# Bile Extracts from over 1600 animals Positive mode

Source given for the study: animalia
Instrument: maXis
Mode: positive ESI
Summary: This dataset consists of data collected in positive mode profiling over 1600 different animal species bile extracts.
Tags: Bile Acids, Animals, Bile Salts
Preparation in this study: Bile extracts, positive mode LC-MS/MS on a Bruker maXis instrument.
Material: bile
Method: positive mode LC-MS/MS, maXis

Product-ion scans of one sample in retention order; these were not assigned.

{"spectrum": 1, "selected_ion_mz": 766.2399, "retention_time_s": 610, "m_z": [630.2430,495.2879,494.2827,494.2161,493.2592,492.2720,362.9172,294.9411,226.9473,158.9626], "abundance": [22,30,100,13,30,81,11,15,57,27]}

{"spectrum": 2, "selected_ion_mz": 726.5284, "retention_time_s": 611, "m_z": [687.4326,686.4373,685.4269,666.4883,591.5571,590.5417,543.4897,542.4906,226.9488,200.9411], "abundance": [23,39,100,18,23,44,16,23,28,16]}

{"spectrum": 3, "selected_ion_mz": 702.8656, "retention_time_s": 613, "m_z": [634.5336,495.2677,494.2860,362.9140,294.9460,293.2066,226.9490,184.0696,158.9614,135.0002], "abundance": [4,5,5,8,5,6,100,60,22,12]}

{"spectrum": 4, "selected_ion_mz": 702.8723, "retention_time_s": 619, "m_z": [496.3032,495.2769,370.9159,362.9209,294.9402,293.2141,227.9576,226.9526,184.0711,158.9630], "abundance": [5,6,4,8,4,5,4,100,45,16]}

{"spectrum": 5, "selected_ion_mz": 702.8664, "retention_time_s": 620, "m_z": [565.4603,496.2796,495.2723,494.2857,362.9213,294.9518,293.1956,226.9512,184.0723,158.9646], "abundance": [6,7,7,6,14,7,5,100,69,13]}

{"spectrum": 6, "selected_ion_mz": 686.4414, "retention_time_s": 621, "m_z": [618.5145,617.4972,494.2747,492.2672,429.0677,359.0235,239.0907,225.0439,167.0536,134.9988], "abundance": [43,100,25,36,25,61,57,41,50,37]}

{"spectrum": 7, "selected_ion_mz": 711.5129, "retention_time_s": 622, "m_z": [645.5250,644.5264,643.5237,643.3523,510.2808,492.2669,325.2222,284.9878,226.9456,200.9505], "abundance": [12,45,100,5,7,10,6,6,7,9]}

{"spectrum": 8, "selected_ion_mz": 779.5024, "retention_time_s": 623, "m_z": [645.5189,644.5228,643.5204,643.3748,598.5333,226.9530,200.9456,184.0661,162.0486,158.9530], "abundance": [6,37,100,6,5,14,14,5,6,9]}

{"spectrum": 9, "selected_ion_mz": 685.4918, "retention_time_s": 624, "m_z": [619.4889,618.5091,618.4014,617.5069,494.2746,492.2683,359.0264,341.0076,225.0428,216.9182], "abundance": [12,37,11,100,19,15,23,11,12,11]}

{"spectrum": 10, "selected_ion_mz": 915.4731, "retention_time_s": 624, "m_z": [913.7415,854.6703,644.5030,643.5353,494.2835,470.2808,294.9333,227.9469,226.9478,158.9603], "abundance": [5,5,8,5,7,10,5,6,100,46]}

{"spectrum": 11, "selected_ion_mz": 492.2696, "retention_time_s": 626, "m_z": [355.1446,218.9184,176.0324,134.9992], "abundance": [87,79,79,100]}

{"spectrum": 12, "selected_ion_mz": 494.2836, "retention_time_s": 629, "m_z": [494.2832,492.2600,492.1438,226.9492,162.0533,150.9002,134.9939], "abundance": [100,44,3,2,3,2,3]}

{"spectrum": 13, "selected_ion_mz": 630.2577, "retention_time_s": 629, "m_z": [628.5578,496.2897,496.2502,495.2798,494.2802,494.1963,493.2719,492.2603,226.9476,218.9222], "abundance": [5,10,5,28,100,11,21,69,10,8]}

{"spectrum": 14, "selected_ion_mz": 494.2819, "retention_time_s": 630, "m_z": [494.2811,492.2661,460.2780,184.0702,158.9610,135.0017], "abundance": [100,56,2,3,3,3]}

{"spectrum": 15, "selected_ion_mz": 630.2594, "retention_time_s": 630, "m_z": [496.2945,495.2844,494.2836,494.1750,493.2723,493.2271,492.2607,226.9518,218.9200,158.9616], "abundance": [5,45,100,7,32,8,67,10,6,5]}

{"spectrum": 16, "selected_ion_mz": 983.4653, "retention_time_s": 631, "m_z": [643.5108,494.2849,430.9077,430.8771,294.9320,293.9847,226.9502,218.9226,158.9597,134.9986], "abundance": [5,6,5,4,11,4,100,4,37,5]}

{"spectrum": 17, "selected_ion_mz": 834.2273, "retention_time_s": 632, "m_z": [631.2485,630.2683,628.2418,495.2847,494.2788,493.2614,492.2716,362.9131,226.9528,158.9650], "abundance": [13,25,15,20,75,13,56,19,100,17]}

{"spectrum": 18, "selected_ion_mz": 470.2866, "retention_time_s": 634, "m_z": [470.2862,468.2723,436.2846,396.2552,395.2249,394.2729,200.9465,198.9931,135.0009,129.9843], "abundance": [100,4,3,3,4,4,5,3,3,6]}

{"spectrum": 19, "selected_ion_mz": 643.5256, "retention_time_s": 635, "m_z": [510.2632,495.2867,364.3262,277.2265,264.2702,238.8686,234.9137,217.9349,216.9205,158.9689], "abundance": [87,66,99,80,100,71,83,66,74,81]}

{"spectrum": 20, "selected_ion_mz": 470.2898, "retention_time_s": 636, "m_z": [470.2872,413.2217,395.2709,394.2636,266.9786,200.9491,135.0026,129.9835], "abundance": [100,7,7,7,3,8,7,4]}

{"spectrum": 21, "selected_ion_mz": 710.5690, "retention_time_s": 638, "m_z": [708.5116,644.5770,644.5195,643.5681,643.4894,642.5787,642.4980,352.8928,200.9519,135.0016], "abundance": [6,13,12,49,19,100,15,5,16,13]}

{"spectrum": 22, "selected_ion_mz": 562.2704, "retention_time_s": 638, "m_z": [559.5114,496.2680,495.2903,494.2828,493.2753,492.2682,492.2110,282.2690,158.9594,135.0026], "abundance": [7,5,28,100,22,60,17,5,4,6]}

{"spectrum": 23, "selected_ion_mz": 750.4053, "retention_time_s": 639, "m_z": [712.3779,711.3796,710.3782,710.3146,709.3796,617.5602,617.5126,616.5647,270.9724,226.9516], "abundance": [15,42,36,10,100,26,8,44,9,9]}

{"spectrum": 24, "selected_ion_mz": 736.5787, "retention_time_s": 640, "m_z": [670.6085,670.5558,669.5969,669.4820,668.5936,668.4502,270.9780,226.9491,200.9384,134.9998], "abundance": [14,8,41,7,100,9,4,9,3,3]}

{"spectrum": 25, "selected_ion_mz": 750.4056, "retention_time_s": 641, "m_z": [712.3799,711.3806,710.3835,709.3808,709.2437,617.5621,616.5541,270.9757,226.9500,135.0033], "abundance": [13,62,36,100,14,28,55,18,17,11]}

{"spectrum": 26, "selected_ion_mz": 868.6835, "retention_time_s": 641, "m_z": [868.6849,799.6995,668.5850,494.2822,430.9180,393.8859,362.9256,226.9473,158.9646,134.9990], "abundance": [100,6,14,8,6,5,11,48,36,5]}

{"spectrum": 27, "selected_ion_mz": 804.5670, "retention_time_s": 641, "m_z": [670.6151,670.5869,670.5450,669.6006,668.5916,668.4254,270.9797,226.9516,184.0703,184.0329], "abundance": [12,9,5,49,100,7,8,27,14,6]}

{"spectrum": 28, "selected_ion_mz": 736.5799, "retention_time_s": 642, "m_z": [734.5924,671.5591,670.5908,669.5924,669.4726,668.5952,492.2739,270.9790,226.9507,200.9513], "abundance": [4,4,14,45,3,100,3,4,25,4]}

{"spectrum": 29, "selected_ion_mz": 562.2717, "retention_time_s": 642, "m_z": [559.4769,496.2936,495.2816,494.2829,494.1866,494.1478,493.2740,492.2721,226.9461,135.0016], "abundance": [4,7,24,100,7,4,15,45,4,3]}

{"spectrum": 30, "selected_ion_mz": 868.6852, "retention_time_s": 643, "m_z": [868.6866,799.6793,668.5978,494.2747,492.2588,463.2012,362.9292,294.9406,226.9497,158.9623], "abundance": [100,6,11,5,6,5,6,5,64,21]}

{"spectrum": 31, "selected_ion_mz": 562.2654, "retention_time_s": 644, "m_z": [560.5209,559.4893,496.2848,495.2873,495.2117,494.2844,494.1833,493.2757,493.1992,492.2661], "abundance": [5,6,5,28,4,100,10,16,4,62]}

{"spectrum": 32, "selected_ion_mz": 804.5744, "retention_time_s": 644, "m_z": [670.5973,669.5911,669.5349,668.5891,492.2664,430.9131,270.9703,226.9495,184.0738,158.9571], "abundance": [15,48,12,100,11,8,9,61,26,10]}

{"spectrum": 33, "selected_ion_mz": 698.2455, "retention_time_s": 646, "m_z": [630.2604,496.3065,495.2853,495.2269,494.2849,493.2569,492.2632,492.2079,226.9512,158.9539], "abundance": [13,10,24,6,100,16,41,10,39,14]}

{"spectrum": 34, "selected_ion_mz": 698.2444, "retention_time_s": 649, "m_z": [630.2692,628.2542,495.2915,495.2629,494.2870,493.2645,492.2678,226.9539,158.9620,135.0014], "abundance": [9,10,32,26,100,17,84,45,15,9]}

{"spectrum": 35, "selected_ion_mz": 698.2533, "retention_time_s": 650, "m_z": [630.2633,496.2790,495.2816,494.2894,494.1752,493.2689,492.2693,226.9494,200.9524,158.9628], "abundance": [20,11,35,100,14,26,82,44,10,18]}

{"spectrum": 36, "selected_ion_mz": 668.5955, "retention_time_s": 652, "m_z": [668.5967,649.6363,648.6339,492.2747,311.3105,300.2909,282.2807,265.2570,226.9523,158.9587], "abundance": [100,6,9,9,8,18,21,8,34,18]}

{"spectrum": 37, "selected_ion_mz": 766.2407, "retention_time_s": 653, "m_z": [630.2628,495.2878,494.2863,493.2782,493.2218,492.2710,492.2172,270.9746,226.9544,158.9633], "abundance": [14,27,83,20,13,100,19,20,46,16]}

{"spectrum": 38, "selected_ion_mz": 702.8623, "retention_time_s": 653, "m_z": [495.2843,494.2918,492.2279,430.9287,362.9078,294.9383,226.9495,185.0751,184.0704,158.9626], "abundance": [12,6,3,3,8,10,100,4,29,26]}

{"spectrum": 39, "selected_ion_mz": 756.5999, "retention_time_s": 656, "m_z": [692.6102,690.6108,689.6229,689.5248,688.6171,619.5409,495.2903,494.2838,270.9717,226.9515], "abundance": [8,14,37,10,100,8,8,14,8,12]}

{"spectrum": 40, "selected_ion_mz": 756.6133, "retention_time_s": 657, "m_z": [692.6224,692.5978,689.6317,688.6205,619.5161,494.2888,492.2680,226.9469,216.9241,134.9989], "abundance": [16,15,45,100,12,20,10,24,9,13]}

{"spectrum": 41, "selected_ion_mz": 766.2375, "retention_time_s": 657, "m_z": [630.2807,630.2414,628.2532,495.2929,494.2839,493.2669,493.2303,492.2650,226.9508,158.9627], "abundance": [13,12,16,23,100,23,18,63,68,12]}

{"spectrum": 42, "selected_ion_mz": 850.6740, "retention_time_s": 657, "m_z": [850.6758,714.6121,645.5005,494.2858,492.2667,362.9126,242.9252,226.9482,158.9632,158.9283], "abundance": [100,8,6,7,7,6,6,43,20,9]}

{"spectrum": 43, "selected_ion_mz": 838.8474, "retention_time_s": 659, "m_z": [498.8943,495.2951,495.2669,494.2882,430.9135,362.9102,294.9405,294.9091,226.9513,158.9627], "abundance": [4,7,6,6,13,14,12,4,100,9]}

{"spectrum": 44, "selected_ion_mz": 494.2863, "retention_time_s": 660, "m_z": [494.2809,492.4306,492.2683,492.0501,312.0667,305.1714,281.1727,134.9955,115.0460], "abundance": [100,2,61,2,2,2,2,2,2]}

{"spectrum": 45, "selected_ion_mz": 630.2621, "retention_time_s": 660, "m_z": [496.3084,495.2865,494.2874,494.1555,493.2685,492.2739,492.1743,250.2482,226.9484,158.9679], "abundance": [3,32,100,3,21,85,7,4,15,10]}

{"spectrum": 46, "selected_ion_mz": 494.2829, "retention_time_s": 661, "m_z": [494.2820,492.2701,492.1575,156.9451,154.9647], "abundance": [100,44,2,2,2]}

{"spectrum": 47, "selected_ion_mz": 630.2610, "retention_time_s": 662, "m_z": [560.2507,495.2890,495.2391,494.2845,494.1499,493.2682,492.2682,264.2659,226.9524,158.9611], "abundance": [4,17,7,100,3,20,71,10,11,5]}

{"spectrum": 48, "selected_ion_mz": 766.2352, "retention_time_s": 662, "m_z": [630.5755,630.2454,628.2439,495.2843,494.2824,493.2703,492.2641,362.9229,226.9503,158.9637], "abundance": [20,15,16,24,100,24,96,18,67,17]}

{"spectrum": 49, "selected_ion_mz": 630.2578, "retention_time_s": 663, "m_z": [628.2346,496.2894,496.2633,495.2864,494.2817,494.2029,493.2757,492.2658,226.9510,135.0001], "abundance": [6,9,5,23,100,10,29,94,32,7]}

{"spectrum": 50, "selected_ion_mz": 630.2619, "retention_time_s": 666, "m_z": [496.2545,495.2865,495.2450,494.2816,493.2649,492.2654,326.8943,226.9523,158.9593,134.9978], "abundance": [7,38,12,96,23,100,4,22,17,5]}

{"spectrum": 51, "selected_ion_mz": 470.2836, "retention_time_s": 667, "m_z": [470.2831,468.2567,444.2325,413.2382,99.0040,98.0234], "abundance": [100,4,3,3,3,3]}

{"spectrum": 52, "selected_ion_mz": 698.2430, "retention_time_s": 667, "m_z": [631.5793,630.5768,630.5547,630.2662,630.2303,495.2916,494.2786,493.2655,492.2679,226.9496], "abundance": [39,70,61,37,29,39,100,22,99,66]}

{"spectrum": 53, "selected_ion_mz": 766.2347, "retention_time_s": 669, "m_z": [631.5807,630.5786,630.2607,495.2841,494.2817,493.2797,493.2494,492.2677,226.9489,158.9642], "abundance": [17,32,18,36,100,17,20,92,78,15]}

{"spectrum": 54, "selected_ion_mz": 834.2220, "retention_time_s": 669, "m_z": [630.2549,628.2432,495.2944,494.2791,493.2729,492.2719,430.9129,362.9246,226.9466,158.9643], "abundance": [23,21,24,50,13,38,14,13,100,20]}

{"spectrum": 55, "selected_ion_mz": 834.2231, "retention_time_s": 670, "m_z": [631.2673,630.2650,628.2413,495.2884,494.2820,493.2655,492.2740,362.9195,226.9497,158.9612], "abundance": [16,41,25,27,100,18,71,30,87,18]}

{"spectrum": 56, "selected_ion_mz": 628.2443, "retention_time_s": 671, "m_z": [625.6572,495.2849,495.2226,494.2847,494.1609,493.2705,492.2696,226.9465,218.9177,200.9565], "abundance": [4,27,5,100,4,25,75,10,5,4]}

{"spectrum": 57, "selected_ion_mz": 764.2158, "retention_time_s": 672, "m_z": [630.5745,630.2581,495.2833,494.2869,494.1695,493.2719,492.2593,270.9789,226.9488,158.9629], "abundance": [14,13,29,100,12,15,72,23,22,9]}

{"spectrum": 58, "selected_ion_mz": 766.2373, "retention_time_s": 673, "m_z": [630.5707,630.2598,628.2338,495.2823,494.2816,493.2660,492.2652,492.1975,226.9496,158.9622], "abundance": [16,28,14,39,97,31,100,12,75,14]}

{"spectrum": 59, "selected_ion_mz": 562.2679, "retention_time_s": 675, "m_z": [496.2958,496.1650,495.2779,494.2841,493.2768,493.1981,492.2701,492.1673,226.9535,134.9998], "abundance": [6,3,23,100,19,4,52,5,3,5]}

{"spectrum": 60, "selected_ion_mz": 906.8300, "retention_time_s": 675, "m_z": [631.2393,498.8854,495.2822,494.2790,492.2543,430.9127,362.9252,294.9356,226.9503,158.9624], "abundance": [6,8,8,8,6,26,34,18,100,11]}

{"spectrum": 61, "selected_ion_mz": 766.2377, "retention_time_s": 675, "m_z": [630.2625,628.2327,495.2897,494.2823,493.2798,493.2473,492.2705,362.9266,226.9520,158.9547], "abundance": [19,14,35,100,22,12,73,12,64,23]}

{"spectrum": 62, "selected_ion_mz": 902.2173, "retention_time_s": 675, "m_z": [630.2543,628.2520,495.2844,494.2828,493.2567,492.2701,362.9261,294.9348,270.9733,226.9504], "abundance": [32,21,14,64,20,51,20,12,21,100]}

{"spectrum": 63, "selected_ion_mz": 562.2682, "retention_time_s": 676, "m_z": [496.2903,495.2854,494.2811,494.2048,494.1053,493.2711,492.2669,492.1729,226.9501,135.0028], "abundance": [6,22,100,15,4,23,77,6,7,7]}

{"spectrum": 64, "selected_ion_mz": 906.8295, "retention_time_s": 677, "m_z": [631.2707,630.2743,498.8972,495.2845,494.2856,430.9115,362.9260,294.9311,226.9487,158.9616], "abundance": [7,8,7,7,9,46,32,13,100,13]}

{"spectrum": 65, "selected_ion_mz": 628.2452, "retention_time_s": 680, "m_z": [625.6234,496.2900,495.2846,494.2844,493.2712,492.2710,226.9581,216.9221,134.9988,134.0112], "abundance": [4,4,22,100,21,78,4,5,3,4]}

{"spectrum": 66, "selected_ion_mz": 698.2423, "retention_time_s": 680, "m_z": [630.2515,628.2493,495.2845,494.2814,493.2727,493.2424,492.2691,362.9307,226.9530,158.9613], "abundance": [6,7,24,100,9,5,73,5,29,6]}

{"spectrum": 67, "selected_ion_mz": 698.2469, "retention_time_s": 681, "m_z": [630.5801,496.2834,495.2884,494.2854,493.2707,492.2686,492.1919,226.9506,158.9608,134.9998], "abundance": [5,8,24,100,25,83,10,38,11,10]}

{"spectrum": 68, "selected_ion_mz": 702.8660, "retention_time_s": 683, "m_z": [496.2910,495.2849,494.2793,362.9266,294.9338,227.9601,226.9492,184.0740,158.9639], "abundance": [3,4,3,9,9,3,100,14,24]}

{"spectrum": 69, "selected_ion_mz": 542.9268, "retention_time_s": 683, "m_z": [311.2597,283.2650,270.9641,257.2590,256.2608,200.9553,200.9401,135.9956,135.0024,134.0147], "abundance": [9,8,12,8,11,15,14,7,100,8]}

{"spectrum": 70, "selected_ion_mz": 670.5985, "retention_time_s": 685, "m_z": [670.6010,495.2747,494.2916,494.2609,492.2660,311.2549,226.9503,159.9618,158.9615,134.9980], "abundance": [100,8,6,5,9,5,24,5,22,8]}

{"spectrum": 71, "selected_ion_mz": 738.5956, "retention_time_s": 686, "m_z": [735.6096,672.6174,671.6110,671.5236,670.6075,495.2891,494.2927,492.2654,270.9688,226.9520], "abundance": [4,12,55,6,100,3,8,5,4,7]}

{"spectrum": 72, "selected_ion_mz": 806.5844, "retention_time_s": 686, "m_z": [672.6132,672.5724,671.6139,670.6072,670.4573,494.2570,492.2837,492.2536,226.9536,184.0689], "abundance": [10,6,51,100,10,4,5,5,13,4]}

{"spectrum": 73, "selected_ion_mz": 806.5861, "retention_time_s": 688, "m_z": [673.6265,672.6194,672.5003,671.6073,671.4643,670.6066,670.3882,494.2665,226.9464,158.9601], "abundance": [2,11,3,50,3,100,4,3,5,2]}

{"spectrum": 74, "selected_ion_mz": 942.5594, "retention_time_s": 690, "m_z": [671.6143,670.6132,494.2624,492.2663,294.9386,227.9522,226.9492,158.9624], "abundance": [5,16,3,6,8,5,100,37]}

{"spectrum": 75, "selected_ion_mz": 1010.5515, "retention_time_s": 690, "m_z": [671.6189,671.5739,670.6078,362.9213,362.8910,294.9337,227.9549,226.9482,158.9621], "abundance": [3,2,10,8,4,11,7,100,27]}

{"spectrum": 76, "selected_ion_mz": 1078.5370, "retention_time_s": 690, "m_z": [670.6034,430.9170,363.9221,362.9157,294.9366,270.9843,228.9491,227.9564,226.9491,158.9587], "abundance": [3,8,4,17,13,3,3,4,100,13]}

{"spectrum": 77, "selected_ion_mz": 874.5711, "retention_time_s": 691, "m_z": [871.6764,672.6097,672.2848,671.6038,670.6133,670.4722,362.9116,226.9509,159.9643,158.9615], "abundance": [3,5,3,5,22,3,3,100,6,79]}

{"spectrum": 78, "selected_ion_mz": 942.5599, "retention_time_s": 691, "m_z": [671.6120,670.6150,670.5175,494.2828,493.2697,492.2679,294.9371,227.9512,226.9494,158.9622], "abundance": [13,10,3,4,4,8,9,4,100,31]}

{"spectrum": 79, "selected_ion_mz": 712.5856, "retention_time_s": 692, "m_z": [646.5999,646.3546,645.5952,644.6003,644.4728,494.2797,492.2666,286.0255,200.9539,134.9977], "abundance": [10,3,39,100,9,8,4,3,3,3]}

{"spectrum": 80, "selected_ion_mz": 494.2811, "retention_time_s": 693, "m_z": [494.2805,492.2662,492.1570], "abundance": [100,55,4]}

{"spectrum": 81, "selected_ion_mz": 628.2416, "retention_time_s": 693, "m_z": [625.6423,495.2904,494.2791,494.1714,493.2838,492.2682,492.1661,266.2755,264.2653,158.9636], "abundance": [10,24,100,8,15,93,8,12,23,10]}

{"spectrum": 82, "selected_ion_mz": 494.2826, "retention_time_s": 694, "m_z": [494.2807,492.2649,492.0883,286.9704,135.0078], "abundance": [100,84,2,2,2]}

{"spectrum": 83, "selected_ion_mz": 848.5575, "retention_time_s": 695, "m_z": [645.5827,644.5963,494.2893,492.2695,270.9733,227.9605,226.9480,200.9578,158.9615,135.0026], "abundance": [22,31,9,13,11,10,88,8,100,11]}

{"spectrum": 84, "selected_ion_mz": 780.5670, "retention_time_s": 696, "m_z": [778.6459,670.6130,646.6030,645.5926,645.4493,644.5934,644.4924,492.2712,226.9512,135.0031], "abundance": [3,3,12,50,4,100,8,2,4,2]}

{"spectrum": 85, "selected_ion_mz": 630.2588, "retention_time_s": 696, "m_z": [495.2839,494.2830,494.1843,493.2712,493.2140,492.2698,492.1717,264.2670,226.9497,158.9660], "abundance": [30,100,9,32,6,78,5,16,9,9]}

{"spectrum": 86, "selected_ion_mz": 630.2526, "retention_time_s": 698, "m_z": [495.2843,494.2763,493.2750,493.2196,492.2636,270.9746,265.2681,264.2710,226.9468,158.9599], "abundance": [26,100,17,10,87,7,6,5,17,9]}

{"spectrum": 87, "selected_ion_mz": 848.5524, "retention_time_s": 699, "m_z": [665.5024,645.5966,644.5899,644.4974,494.2862,492.2788,226.9516,226.9136,158.9632,134.9995], "abundance": [7,17,31,8,10,9,88,10,100,8]}

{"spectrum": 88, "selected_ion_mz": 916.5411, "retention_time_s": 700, "m_z": [644.5917,492.2662,470.2817,470.2347,294.9203,270.9826,226.9504,226.8942,159.9560,158.9627], "abundance": [10,5,11,5,6,6,100,6,5,28]}

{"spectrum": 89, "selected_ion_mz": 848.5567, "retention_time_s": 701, "m_z": [645.5713,644.5881,568.4908,495.2849,492.2664,270.9736,226.9486,226.9091,158.9632,134.9998], "abundance": [7,19,7,7,10,12,74,7,100,15]}

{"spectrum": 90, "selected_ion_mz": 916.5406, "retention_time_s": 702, "m_z": [645.5637,644.5944,494.2706,470.2923,470.2673,294.9368,270.9634,226.9487,226.9018,158.9614], "abundance": [5,15,10,11,10,8,5,100,5,35]}

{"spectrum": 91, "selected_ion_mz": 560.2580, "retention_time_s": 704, "m_z": [495.2836,494.2840,493.2626,493.1890,493.1369,492.2658,491.2425,490.3067,176.0587,135.0027], "abundance": [25,100,16,5,5,66,3,2,2,5]}

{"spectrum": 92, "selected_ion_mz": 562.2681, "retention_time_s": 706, "m_z": [559.5034,495.2881,495.1957,494.2820,493.2724,492.2675,492.1752,226.9478,156.9881,134.0206], "abundance": [4,26,6,100,25,83,5,10,3,4]}

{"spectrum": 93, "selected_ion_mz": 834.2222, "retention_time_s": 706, "m_z": [630.2604,628.2519,495.2847,494.2851,493.2773,492.2732,430.9072,362.9287,226.9487,158.9644], "abundance": [41,15,24,75,23,57,20,34,100,18]}

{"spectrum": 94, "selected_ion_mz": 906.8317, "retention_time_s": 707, "m_z": [566.8984,498.8947,495.2684,494.2881,493.2679,430.9106,362.9209,294.9381,226.9504,158.9630], "abundance": [12,8,9,18,7,43,57,18,100,17]}

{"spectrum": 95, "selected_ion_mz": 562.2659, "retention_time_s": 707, "m_z": [496.2847,495.2822,494.2808,494.1927,493.2649,493.2000,492.2631,492.1844,492.1485,158.9632], "abundance": [4,27,100,7,16,4,71,5,3,4]}

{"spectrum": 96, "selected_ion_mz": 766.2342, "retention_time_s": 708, "m_z": [630.2520,628.2364,495.2855,494.2826,493.2785,492.2651,294.9317,270.9765,226.9507,158.9588], "abundance": [10,16,23,100,45,86,9,14,70,12]}

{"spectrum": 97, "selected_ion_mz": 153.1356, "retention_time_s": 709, "m_z": [153.1357,125.0934,112.1009,98.0823,96.0767,96.0623], "abundance": [100,9,5,7,12,6]}

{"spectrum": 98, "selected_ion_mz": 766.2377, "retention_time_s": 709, "m_z": [630.2642,628.2407,495.2820,494.2787,493.2745,492.2591,492.1938,270.9691,226.9480,158.9576], "abundance": [20,15,22,87,35,78,11,13,100,11]}

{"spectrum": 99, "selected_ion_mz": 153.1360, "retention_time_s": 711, "m_z": [153.1357,140.0540,126.1113,125.1100,111.0876,98.0778,96.0750], "abundance": [100,4,4,8,7,4,10]}

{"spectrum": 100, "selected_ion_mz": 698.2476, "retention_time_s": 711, "m_z": [631.2708,630.2682,628.2530,496.2950,495.2896,494.2836,493.2671,492.2646,226.9491,158.9630], "abundance": [8,14,9,10,19,100,31,61,37,9]}
